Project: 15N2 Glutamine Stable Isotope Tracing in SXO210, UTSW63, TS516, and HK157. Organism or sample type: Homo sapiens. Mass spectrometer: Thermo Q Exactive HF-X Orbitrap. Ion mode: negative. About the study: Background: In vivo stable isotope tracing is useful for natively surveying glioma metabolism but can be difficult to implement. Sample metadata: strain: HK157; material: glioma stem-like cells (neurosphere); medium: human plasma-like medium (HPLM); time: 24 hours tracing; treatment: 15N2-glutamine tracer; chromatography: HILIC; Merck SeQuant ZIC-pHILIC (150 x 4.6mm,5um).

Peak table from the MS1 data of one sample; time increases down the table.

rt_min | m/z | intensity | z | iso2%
10.35 | 204.989 | 9.3e4 | - | -
10.35 | 429.050 | 6.4e4 | - | -
10.35 | 445.024 | 6.0e4 | - | -
10.35 | 176.994 | 5.8e4 | - | -
10.37 | 325.065 | 5.7e5 | 1 | -
10.37 | 341.039 | 2.7e5 | - | -
10.37 | 363.021 | 1.9e5 | - | -
10.37 | 347.047 | 1.7e5 | - | -
10.37 | 340.930 | 6.0e4 | - | -
10.37 | 378.995 | 4.1e4 | - | -
10.39 | 96.009 | 2.7e5 | - | -
10.39 | 158.009 | 9.2e4 | - | -
10.39 | 149.009 | 8.5e4 | - | -
10.39 | 102.056 | 5.0e4 | - | -
10.39 | 241.083 | 4.9e4 | - | -
10.39 | 184.985 | 4.5e4 | - | -
10.41 | 212.021 | 6.8e5 | - | -
10.41 | 261.072 | 4.2e5 | 1 | -
10.41 | 98.956 | 4.1e5 | - | -
10.41 | 210.972 | 2.9e5 | - | -
10.41 | 287.953 | 2.4e5 | - | -
10.41 | 247.057 | 1.8e5 | - | -
10.41 | 366.926 | 1.7e5 | 1 | -
10.41 | 146.046 | 1.7e5 | - | -
10.41 | 403.008 | 1.2e5 | - | -
10.41 | 198.954 | 9.9e4 | - | -
10.41 | 289.949 | 9.6e4 | - | -
10.41 | 445.014 | 9.1e4 | - | -
10.41 | 460.988 | 8.1e4 | - | -
10.41 | 226.035 | 7.9e4 | - | -
10.41 | 385.110 | 7.9e4 | - | -
10.41 | 209.976 | 7.4e4 | - | -
10.41 | 132.995 | 6.6e4 | - | -
10.41 | 290.946 | 6.2e4 | - | -
10.41 | 365.930 | 6.1e4 | - | -
10.41 | 316.044 | 6.1e4 | - | -
10.41 | 89.003 | 6.0e4 | - | -
10.41 | 504.952 | 5.3e4 | - | -
10.41 | 113.035 | 4.9e4 | - | -
10.41 | 119.037 | 4.7e4 | - | -
10.41 | 155.046 | 4.6e4 | - | -
10.41 | 439.006 | 4.4e4 | - | -
10.41 | 269.942 | 4.4e4 | - | -
10.41 | 348.916 | 4.2e4 | - | -
10.41 | 129.038 | 4.1e4 | - | -
10.41 | 299.965 | 3.5e4 | - | -
10.43 | 168.981 | 3.5e5 | - | -
10.43 | 423.032 | 1.6e5 | - | -
10.43 | 270.939 | 1.3e5 | - | -
10.43 | 298.922 | 1.2e5 | - | -
10.43 | 224.849 | 9.4e4 | - | -
10.43 | 198.991 | 5.0e4 | - | -
10.43 | 300.892 | 4.0e4 | - | -
10.45 | 134.916 | 3.1e5 | - | -
10.45 | 218.944 | 2.5e5 | - | -
10.45 | 178.963 | 1.8e5 | - | -
10.45 | 312.894 | 1.7e5 | - | -
10.45 | 374.814 | 1.4e5 | - | -
10.45 | 358.840 | 1.0e5 | - | -
10.45 | 358.850 | 8.1e4 | - | -
10.45 | 168.993 | 7.8e4 | - | -
10.45 | 412.770 | 7.3e4 | - | -
10.45 | 384.985 | 7.0e4 | - | -
10.45 | 430.863 | 6.9e4 | - | -
10.45 | 367.105 | 5.4e4 | - | -
10.45 | 208.937 | 5.4e4 | - | -
10.45 | 171.066 | 5.3e4 | - | -
10.45 | 256.911 | 5.2e4 | - | -
10.45 | 154.918 | 4.8e4 | - | -
10.45 | 109.942 | 4.6e4 | - | -
10.45 | 380.822 | 3.9e4 | - | -
10.45 | 392.923 | 3.9e4 | - | -
10.45 | 234.878 | 3.6e4 | - | -
10.45 | 80.012 | 3.5e4 | - | -
10.47 | 232.883 | 6.5e5 | - | -
10.47 | 196.923 | 4.2e5 | - | -
10.47 | 200.945 | 4.0e5 | - | -
10.47 | 276.847 | 3.3e5 | - | -
10.47 | 389.050 | 3.2e5 | - | -
10.47 | 238.891 | 2.4e5 | - | -
10.47 | 253.914 | 2.4e5 | 1 | -
10.47 | 260.873 | 2.4e5 | - | -
10.47 | 97.959 | 2.3e5 | - | -
10.47 | 336.859 | 2.2e5 | - | -
10.47 | 98.964 | 2.2e5 | - | -
10.47 | 254.865 | 2.1e5 | - | -
10.47 | 79.957 | 1.9e5 | - | -
10.47 | 254.911 | 1.8e5 | - | -
10.47 | 218.905 | 1.7e5 | - | -
10.47 | 200.986 | 1.7e5 | - | -
10.47 | 359.040 | 1.6e5 | - | -
10.47 | 352.833 | 1.5e5 | - | -
10.47 | 330.891 | 1.3e5 | - | -
10.47 | 327.015 | 1.3e5 | - | -
10.47 | 175.937 | 1.1e5 | - | -
10.47 | 196.885 | 1.1e5 | - | -
10.47 | 456.808 | 8.7e4 | - | -
10.47 | 396.796 | 7.7e4 | - | -
10.47 | 176.933 | 7.1e4 | - | -
10.47 | 604.069 | 7.0e4 | - | -
10.47 | 356.888 | 7.0e4 | - | -
10.47 | 296.921 | 6.9e4 | - | -
10.47 | 217.948 | 6.8e4 | - | -
10.47 | 390.788 | 6.3e4 | - | -
10.47 | 446.837 | 5.9e4 | - | -
10.47 | 156.926 | 5.6e4 | - | -
10.47 | 99.009 | 5.6e4 | - | -
10.47 | 374.899 | 5.3e4 | - | -
10.47 | 470.799 | 5.2e4 | - | -
10.47 | 294.993 | 5.0e4 | - | -
10.47 | 342.876 | 4.9e4 | - | -
10.47 | 494.763 | 4.8e4 | - | -
10.47 | 120.938 | 3.8e4 | - | -
10.47 | 87.020 | 3.8e4 | - | -
10.49 | 118.942 | 7.7e5 | - | -
10.49 | 270.925 | 5.2e5 | - | -
10.49 | 216.919 | 2.4e5 | - | -
10.49 | 354.061 | 1.9e5 | - | -
10.49 | 292.821 | 1.4e5 | - | -
10.49 | 348.902 | 1.2e5 | - | -
10.49 | 418.778 | 7.3e4 | - | -
10.49 | 374.824 | 7.0e4 | - | -
10.49 | 434.752 | 6.4e4 | - | -
10.49 | 314.896 | 6.3e4 | - | -
10.49 | 330.863 | 6.0e4 | - | -
10.51 | 343.994 | 4.8e5 | 1 | -
10.51 | 191.019 | 3.9e5 | - | -
10.51 | 282.948 | 1.2e5 | - | -
10.51 | 169.031 | 1.1e5 | - | -
10.51 | 384.959 | 1.0e5 | - | -
10.51 | 210.007 | 9.5e4 | - | -
10.51 | 187.026 | 9.3e4 | - | -
10.51 | 240.937 | 5.9e4 | - | -
10.51 | 254.991 | 5.7e4 | - | -
10.51 | 372.970 | 4.9e4 | - | -
10.51 | 236.988 | 4.8e4 | - | -
10.53 | 138.970 | 3.8e5 | 1 | -
10.53 | 289.067 | 1.7e5 | - | -
10.53 | 282.033 | 3.5e4 | - | -
10.58 | 154.947 | 5.5e5 | - | -
10.58 | 116.928 | 5.3e5 | - | -
10.58 | 173.957 | 2.5e5 | - | -
10.58 | 160.015 | 1.2e5 | - | -
10.58 | 344.958 | 9.8e4 | - | -
10.58 | 156.944 | 4.5e4 | - | -
10.58 | 236.105 | 4.3e4 | - | -
10.58 | 362.906 | 4.1e4 | - | -
10.58 | 360.989 | 3.5e4 | - | -
10.60 | 96.969 | 5.4e5 | - | -
10.60 | 146.046 | 1.8e5 | - | -
10.60 | 174.040 | 1.6e5 | - | -
10.60 | 145.061 | 1.4e5 | - | -
10.60 | 92.928 | 8.1e4 | - | -
10.60 | 198.015 | 7.3e4 | - | -
10.60 | 239.077 | 6.9e4 | - | -
10.60 | 124.007 | 6.6e4 | - | -
10.60 | 94.925 | 6.3e4 | - | -
10.60 | 98.967 | 5.9e4 | - | -
10.60 | 385.114 | 5.0e4 | - | -
10.60 | 237.091 | 4.9e4 | - | -
10.62 | 118.969 | 6.4e4 | - | -
10.62 | 168.031 | 4.2e4 | - | -
10.64 | 156.991 | 7.4e5 | - | -
10.64 | 116.972 | 1.9e5 | - | -
10.64 | 220.887 | 1.1e5 | - | -
10.64 | 351.012 | 1.0e5 | - | -
10.64 | 140.986 | 5.6e4 | - | -
10.64 | 456.857 | 3.9e4 | - | -
10.64 | 135.031 | 3.5e4 | - | -
10.66 | 155.947 | 6.5e4 | - | -
10.66 | 310.902 | 4.9e4 | - | -
10.66 | 440.883 | 4.4e4 | - | -
10.66 | 73.030 | 3.6e4 | - | -
10.66 | 318.864 | 3.5e4 | - | -
10.68 | 110.036 | 9.8e4 | - | -
10.68 | 292.891 | 8.7e4 | - | -
10.70 | 76.970 | 2.0e5 | - | -
10.70 | 174.954 | 1.6e5 | - | -
10.70 | 302.947 | 1.1e5 | - | -
10.70 | 202.037 | 4.4e4 | - | -
10.72 | 154.947 | 6.3e5 | - | -
10.72 | 288.909 | 7.8e4 | - | -
10.72 | 286.916 | 7.6e4 | - | -
10.72 | 302.890 | 7.2e4 | - | -
10.72 | 313.931 | 6.2e4 | - | -
10.72 | 157.994 | 3.8e4 | - | -
10.72 | 442.017 | 3.8e4 | - | -
10.72 | 172.953 | 3.7e4 | - | -
10.74 | 286.912 | 1.4e5 | - | -
10.74 | 254.961 | 9.1e4 | - | -
10.74 | 157.006 | 3.5e4 | - | -
10.76 | 433.015 | 3.5e4 | - | -
10.78 | 116.928 | 6.8e5 | - | -
10.78 | 232.924 | 3.9e5 | - | -
10.78 | 230.045 | 5.0e4 | - | -
10.78 | 141.020 | 3.9e4 | - | -
10.78 | 159.066 | 3.7e4 | - | -
10.80 | 232.979 | 2.3e5 | - | -
10.80 | 209.934 | 6.7e4 | - | -
10.80 | 174.962 | 3.8e4 | - | -
10.82 | 542.898 | 9.1e4 | - | -
10.82 | 526.925 | 9.0e4 | - | -
10.84 | 402.994 | 1.9e5 | 1 | -
10.84 | 564.951 | 1.0e5 | - | -
10.84 | 384.985 | 6.7e4 | - | -
10.84 | 564.881 | 5.0e4 | - | -
10.84 | 526.912 | 4.1e4 | - | -
10.86 | 504.943 | 2.1e5 | 1 | -
10.86 | 520.917 | 1.2e5 | - | -
10.86 | 384.959 | 8.9e4 | - | -
10.86 | 290.967 | 3.8e4 | - | -
10.88 | 208.934 | 6.5e5 | - | -
10.88 | 210.931 | 2.7e5 | - | -
10.88 | 235.953 | 1.4e5 | - | -
10.88 | 251.961 | 1.1e5 | - | -
10.88 | 281.972 | 7.3e4 | - | -
10.88 | 234.921 | 5.4e4 | - | -
10.88 | 292.945 | 4.5e4 | - | -
10.90 | 483.965 | 8.5e4 | 1 | -
10.94 | 340.924 | 1.1e5 | - | -
10.94 | 384.952 | 6.6e4 | - | -
10.94 | 172.999 | 3.5e4 | - | -
10.98 | 87.045 | 5.7e5 | 1 | -
10.98 | 204.970 | 1.3e5 | - | -
11.00 | 481.977 | 2.0e5 | - | -
11.00 | 294.993 | 1.1e5 | - | -
11.00 | 386.033 | 7.3e4 | - | -
11.00 | 310.978 | 3.6e4 | - | -
11.00 | 448.989 | 3.5e4 | - | -
11.01 | 154.965 | 4.7e5 | - | -
11.01 | 281.480 | 4.5e4 | - | -
11.01 | 402.011 | 4.3e4 | - | -
11.01 | 503.959 | 4.2e4 | - | -
11.03 | 111.009 | 4.2e5 | - | -
11.03 | 96.977 | 4.8e4 | - | -
11.03 | 295.004 | 3.8e4 | - | -
11.05 | 129.019 | 1.3e5 | - | -
11.05 | 204.913 | 8.0e4 | - | -
11.05 | 176.983 | 3.8e4 | - | -
11.07 | 220.944 | 2.2e5 | - | -
11.07 | 173.009 | 2.2e5 | - | -
11.07 | 384.833 | 7.5e4 | - | -
11.07 | 144.975 | 5.9e4 | - | -
11.07 | 191.023 | 4.5e4 | - | -
11.07 | 99.009 | 4.3e4 | - | -
11.07 | 162.982 | 3.7e4 | - | -
11.07 | 101.042 | 3.6e4 | - | -
11.09 | 318.921 | 7.7e4 | - | -
11.09 | 263.012 | 5.1e4 | - | -
11.09 | 270.942 | 3.7e4 | - | -
11.11 | 236.918 | 9.4e4 | - | -
11.11 | 85.029 | 9.3e4 | - | -
11.15 | 422.087 | 9.2e4 | - | -
11.15 | 356.897 | 4.6e4 | - | -
11.15 | 248.057 | 3.8e4 | - | -
11.17 | 338.988 | 6.7e4 | - | -
11.19 | 168.985 | 9.2e4 | - | -
11.19 | 164.011 | 4.3e4 | - | -
11.19 | 292.904 | 4.0e4 | - | -
11.19 | 119.037 | 3.8e4 | - | -
11.21 | 242.872 | 6.0e5 | - | -
11.21 | 236.870 | 5.4e5 | - | -
11.21 | 162.893 | 3.9e5 | - | -
11.21 | 160.892 | 2.6e5 | - | -
11.21 | 159.894 | 2.5e5 | - | -
11.21 | 318.848 | 1.7e5 | - | -
11.21 | 161.894 | 1.5e5 | - | -
11.21 | 164.895 | 1.5e5 | - | -
11.21 | 315.848 | 1.5e5 | - | -
11.21 | 316.847 | 1.3e5 | - | -
11.21 | 312.849 | 1.0e5 | - | -
11.21 | 314.847 | 7.7e4 | - | -
11.21 | 320.850 | 6.3e4 | - | -
11.21 | 241.870 | 5.8e4 | - | -
11.23 | 156.894 | 2.3e5 | - | -
11.23 | 158.893 | 1.3e5 | - | -
11.23 | 317.848 | 8.3e4 | - | -
11.23 | 304.078 | 6.1e4 | - | -
11.23 | 235.871 | 4.4e4 | - | -
11.25 | 180.952 | 5.2e4 | - | -
11.25 | 227.021 | 4.6e4 | - | -
11.27 | 142.020 | 1.4e5 | - | -
11.27 | 242.051 | 4.8e4 | - | -
11.27 | 116.905 | 4.3e4 | - | -
11.27 | 298.931 | 3.8e4 | - | -
11.27 | 185.118 | 3.7e4 | - | -
11.33 | 137.003 | 4.0e5 | - | -
11.33 | 286.973 | 6.7e4 | - | -
11.35 | 168.949 | 1.3e5 | - | -
11.35 | 384.959 | 8.6e4 | - | -
11.35 | 418.901 | 3.9e4 | - | -
11.37 | 100.985 | 1.4e5 | - | -
11.37 | 328.984 | 7.4e4 | - | -
11.39 | 233.924 | 6.7e4 | - | -
11.41 | 204.970 | 1.4e5 | - | -
11.45 | 116.983 | 6.6e4 | - | -
11.45 | 119.059 | 5.2e4 | - | -
11.45 | 271.472 | 5.1e4 | - | -
11.45 | 72.009 | 4.1e4 | - | -
11.46 | 161.959 | 2.3e5 | - | -
11.46 | 139.975 | 4.2e4 | - | -
11.48 | 188.970 | 1.8e5 | - | -
11.48 | 169.031 | 1.1e5 | - | -
11.48 | 385.114 | 6.9e4 | - | -
11.48 | 141.048 | 4.6e4 | - | -
11.48 | 119.011 | 4.4e4 | - | -
11.48 | 141.020 | 4.1e4 | - | -
11.50 | 521.983 | 2.6e5 | - | -
11.50 | 262.955 | 2.0e5 | - | -
11.50 | 384.829 | 7.9e4 | - | -
11.50 | 168.993 | 6.4e4 | - | -
11.50 | 119.037 | 4.8e4 | - | -
11.50 | 321.037 | 3.9e4 | - | -
11.50 | 543.953 | 3.6e4 | - | -
11.52 | 99.007 | 4.6e5 | - | -
11.52 | 71.014 | 7.4e4 | - | -
11.52 | 543.965 | 5.8e4 | - | -
11.54 | 168.985 | 8.1e4 | - | -
11.54 | 442.017 | 6.8e4 | - | -
11.62 | 156.991 | 6.9e5 | - | -
11.62 | 289.009 | 9.3e4 | - | -
11.62 | 158.970 | 9.1e4 | - | -
11.62 | 638.965 | 5.9e4 | - | -
11.64 | 278.928 | 8.3e4 | - | -
11.64 | 194.856 | 6.6e4 | - | -
11.64 | 534.887 | 3.9e4 | - | -
11.66 | 579.027 | 4.4e5 | 1 | 8
11.66 | 601.009 | 9.4e4 | - | -
11.66 | 402.994 | 8.5e4 | - | -
11.66 | 616.982 | 4.8e4 | - | -
11.66 | 660.947 | 3.6e4 | - | -
11.68 | 76.970 | 1.4e5 | - | -
11.68 | 622.991 | 4.8e4 | - | -
11.68 | 119.037 | 3.9e4 | - | -
11.70 | 203.021 | 1.8e5 | - | -
11.70 | 178.972 | 6.7e4 | - | -
11.70 | 159.031 | 5.9e4 | - | -
11.72 | 246.981 | 1.9e5 | - | -
11.72 | 116.025 | 1.8e5 | - | -
11.72 | 338.988 | 8.5e4 | - | -
11.72 | 89.014 | 6.7e4 | - | -
11.72 | 96.977 | 4.7e4 | - | -
11.72 | 345.015 | 3.9e4 | - | -
11.74 | 384.959 | 7.3e4 | - | -
11.76 | 223.020 | 8.7e4 | - | -
11.76 | 116.905 | 6.9e4 | - | -
11.76 | 140.986 | 4.2e4 | - | -
11.78 | 137.003 | 5.6e5 | - | -
11.82 | 73.041 | 3.6e4 | - | -
11.82 | 101.079 | 3.6e4 | - | -
11.84 | 224.849 | 6.8e4 | - | -
11.84 | 384.959 | 6.5e4 | - | -
11.84 | 119.059 | 5.4e4 | - | -
11.84 | 368.919 | 5.4e4 | - | -
11.84 | 141.048 | 5.3e4 | - | -
11.84 | 140.012 | 3.5e4 | - | -
11.86 | 131.082 | 1.2e5 | - | -
11.86 | 169.030 | 1.2e5 | - | -
11.86 | 168.994 | 6.5e4 | - | -
11.86 | 213.085 | 6.3e4 | - | -
11.87 | 168.985 | 9.8e4 | - | -
11.89 | 276.943 | 4.0e4 | - | -
11.93 | 128.010 | 1.4e5 | - | -
11.93 | 384.893 | 4.9e4 | - | -
11.93 | 143.991 | 4.5e4 | - | -
11.93 | 99.009 | 4.4e4 | - | -
11.97 | 448.989 | 3.9e4 | - | -
11.99 | 76.970 | 1.4e5 | - | -
11.99 | 168.948 | 1.2e5 | - | -
11.99 | 384.959 | 9.4e4 | - | -
11.99 | 154.966 | 3.6e4 | - | -
12.01 | 384.830 | 7.7e4 | - | -
12.01 | 116.925 | 5.1e4 | - | -
12.01 | 164.011 | 4.8e4 | - | -
12.03 | 168.985 | 8.1e4 | - | -
12.03 | 384.957 | 4.9e4 | - | -
12.05 | 224.847 | 6.6e4 | - | -
12.07 | 142.996 | 6.4e4 | - | -
12.07 | 252.944 | 3.7e4 | - | -
12.09 | 384.986 | 6.3e4 | - | -
12.09 | 115.920 | 5.3e4 | - | -
12.11 | 176.010 | 1.2e5 | - | -
12.11 | 118.932 | 8.5e4 | - | -
12.13 | 76.970 | 1.3e5 | - | -
12.13 | 236.887 | 5.6e4 | - | -
12.13 | 428.837 | 5.3e4 | - | -
12.13 | 137.024 | 4.2e4 | - | -
12.13 | 148.015 | 3.6e4 | - | -
12.13 | 132.946 | 3.5e4 | - | -
12.15 | 192.911 | 6.2e5 | - | -
12.15 | 118.927 | 2.9e5 | - | -
12.15 | 278.981 | 1.6e5 | - | -
12.17 | 134.894 | 5.5e5 | - | -
12.17 | 273.883 | 4.1e5 | - | -
12.17 | 270.888 | 1.1e5 | - | -
12.17 | 351.860 | 1.1e5 | - | -
12.17 | 135.894 | 5.2e4 | - | -
12.17 | 141.013 | 4.8e4 | - | -
12.17 | 96.977 | 4.1e4 | - | -
12.17 | 156.921 | 3.5e4 | - | -
